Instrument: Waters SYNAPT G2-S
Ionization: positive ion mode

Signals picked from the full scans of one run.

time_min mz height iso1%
4.87 283.887 1.8e2 -
4.89 226.926 7.6e2 -
4.89 437.869 6.8e2 -
4.89 146.031 4.8e2 -
4.89 328.877 2.7e2 -
4.89 120.954 2.3e2 -
4.89 102.997 2.1e2 -
4.89 353.907 1.9e2 -
4.89 228.931 1.8e2 -
4.91 194.938 1.8e2 -
4.92 150.965 4.4e2 -
4.92 278.909 4.2e2 -
4.92 177.009 3.7e2 -
4.92 377.896 3.6e2 -
4.92 174.128 2.5e2 -
4.92 301.161 2.3e2 -
4.92 247.930 2.2e2 -
4.92 172.979 1.7e2 -
4.94 214.918 4.6e2 -
4.94 302.891 2.7e2 -
4.94 466.824 2.1e2 -
4.94 276.897 2.0e2 -
4.94 165.037 1.6e2 -
4.96 208.993 3.6e2 -
4.96 252.942 2.9e2 -
4.96 251.959 2.4e2 -
4.96 286.965 2.3e2 -
4.96 350.881 2.1e2 -
4.96 456.875 1.9e2 -
4.98 223.965 2.6e2 -
4.98 230.890 2.5e2 -
4.98 374.900 2.2e2 -
4.98 137.965 1.9e2 -
4.98 398.908 1.7e2 -
4.99 208.980 8.0e2 -
4.99 168.955 6.2e2 -
4.99 306.914 3.7e2 -
4.99 346.903 2.7e2 -
4.99 284.894 2.4e2 -
4.99 112.968 2.2e2 -
4.99 430.884 2.1e2 -
5.01 194.118 5.7e2 -
5.01 372.885 3.4e2 -
5.01 208.912 3.0e2 -
5.01 296.958 2.8e2 -
5.01 346.909 2.0e2 -
5.01 247.935 2.0e2 -
5.01 214.927 1.8e2 -
5.01 175.935 1.8e2 -
5.03 354.875 3.3e2 -
5.03 432.851 2.7e2 -
5.03 436.777 2.7e2 -
5.03 129.015 2.5e2 -
5.04 278.906 5.3e2 -
5.04 244.938 4.6e2 -
5.04 392.878 4.4e2 -
5.04 237.935 3.4e2 -
5.04 212.920 3.3e2 -
5.04 360.911 2.5e2 -
5.04 352.911 2.4e2 -
5.04 198.930 2.3e2 -
5.04 283.886 2.2e2 -
5.04 248.941 1.8e2 -
5.06 238.984 3.6e2 -
5.06 368.238 3.1e2 -
5.06 497.835 2.7e2 -
5.06 394.890 2.6e2 -
5.06 196.950 2.4e2 -
5.06 406.877 2.0e2 -
5.06 130.993 2.0e2 -
5.06 244.948 1.9e2 -
5.06 251.912 1.7e2 -
5.06 508.868 1.7e2 -
5.08 328.890 3.1e2 -
5.08 233.004 1.8e2 -
5.08 215.127 1.7e2 -
5.08 182.962 1.6e2 -
5.10 414.840 2.2e2 -
5.10 277.906 2.1e2 -
5.10 210.990 2.1e2 -
5.11 103.017 5.3e2 -
5.11 305.906 3.5e2 -
5.11 367.886 2.3e2 -
5.14 166.972 4.6e2 -
5.14 257.969 4.5e2 -
5.14 112.956 3.4e2 -
5.14 131.012 3.1e2 -
5.14 230.959 2.7e2 -
5.16 137.988 9.8e2 -
5.16 236.978 4.1e2 -
5.16 575.813 2.2e2 -
5.16 103.956 1.8e2 -
5.16 112.007 1.7e2 -
5.18 240.956 3.5e2 -
5.18 273.167 2.5e2 -
5.18 274.931 2.5e2 -
5.18 212.919 2.1e2 -
5.19 352.914 2.9e2 -
5.19 363.863 2.5e2 -
5.19 426.905 1.9e2 -
5.19 384.926 1.8e2 -
5.19 322.885 1.7e2 -
5.21 178.952 3.9e2 -
5.21 214.922 3.1e2 -
5.21 332.915 2.6e2 -
5.23 284.935 3.4e2 -
5.23 117.981 2.6e2 -
5.23 378.921 2.2e2 -
5.24 239.958 5.5e2 -
5.24 250.911 4.2e2 -
5.24 456.876 2.1e2 -
5.28 506.317 3.0e2 -
5.28 259.964 2.7e2 -
5.30 318.932 4.1e2 -
5.30 220.920 2.8e2 -
5.35 354.875 2.9e2 -
5.41 216.942 6.7e2 -
5.44 294.908 3.7e2 -
5.55 181.986 6.1e2 -
5.58 218.939 6.6e2 -
5.62 110.009 5.7e2 -
5.62 254.921 5.1e2 -
5.76 171.150 6.5e2 -
6.35 1100.738 1.2e3 -
6.42 982.497 1.1e3 -
6.44 190.945 1.1e3 -
6.44 1178.512 9.5e2 -
6.46 1097.785 1.2e3 -
6.46 985.606 1.1e3 -
6.46 936.671 1.0e3 -
6.46 1169.830 9.1e2 -
6.48 1182.208 9.2e2 -
6.48 982.067 8.2e2 127
6.48 1040.556 7.5e2 -
6.50 1182.331 1.0e3 -
6.50 1098.013 9.3e2 -
6.54 103.009 1.1e3 -
6.54 1177.894 6.4e2 -
6.55 1101.021 9.2e2 -
6.55 250.956 8.5e2 -
6.55 141.959 7.0e2 -
6.55 143.040 6.6e2 -
6.57 179.991 5.2e2 -
6.59 1169.339 8.1e2 -
6.60 1181.914 1.2e3 -
6.60 1166.272 1.0e3 90
6.60 1166.144 8.3e2 -
6.62 1040.639 1.2e3 -
6.62 1170.469 1.1e3 -
6.62 985.279 9.0e2 -
6.62 131.004 8.4e2 -
6.62 144.036 4.3e2 -
6.64 1169.518 7.9e2 -
6.66 945.571 7.9e2 -
6.66 196.962 6.1e2 -
6.67 995.235 7.7e2 -
6.67 1039.621 7.4e2 -
6.67 945.666 6.2e2 -
6.67 181.986 3.5e2 -
6.67 1039.533 3.4e2 -
6.69 1169.896 9.1e2 -
6.69 1166.391 9.1e2 -
6.69 1100.541 8.0e2 -
6.69 236.168 5.6e2 -
6.71 1181.394 5.5e2 -
6.72 158.154 8.7e2 -
6.75 250.179 7.4e2 -
6.75 1112.610 7.0e2 -
6.75 1100.723 4.0e2 -
6.77 222.961 1.1e3 -
6.77 1112.563 8.9e2 -
6.79 985.897 6.7e2 -
6.79 145.032 5.1e2 -
6.79 1039.507 5.1e2 -
6.79 1050.241 4.1e2 -
6.79 1036.685 3.7e2 -
6.79 174.967 2.7e2 -
6.80 1169.463 8.5e2 -
6.80 208.981 4.7e2 -
6.82 225.197 1.2e3 -
6.82 1101.788 6.1e2 -
6.82 1097.962 5.5e2 -
6.82 1112.479 4.9e2 -
6.82 1182.280 4.8e2 -
6.82 1112.841 3.9e2 -
6.82 1040.679 3.1e2 -
6.82 176.956 2.8e2 -
6.84 1182.076 3.6e2 -
6.84 304.903 2.2e2 -
6.86 271.189 8.1e2 -
6.86 230.890 1.9e2 -
6.87 985.749 6.2e2 -
6.89 1181.659 4.3e2 -
6.89 236.168 3.0e2 -
6.89 299.924 2.5e2 -
6.91 1169.955 3.5e2 -
6.91 121.020 2.8e2 -
6.91 282.928 2.3e2 -
6.91 258.278 2.3e2 -
6.92 445.269 3.9e2 -
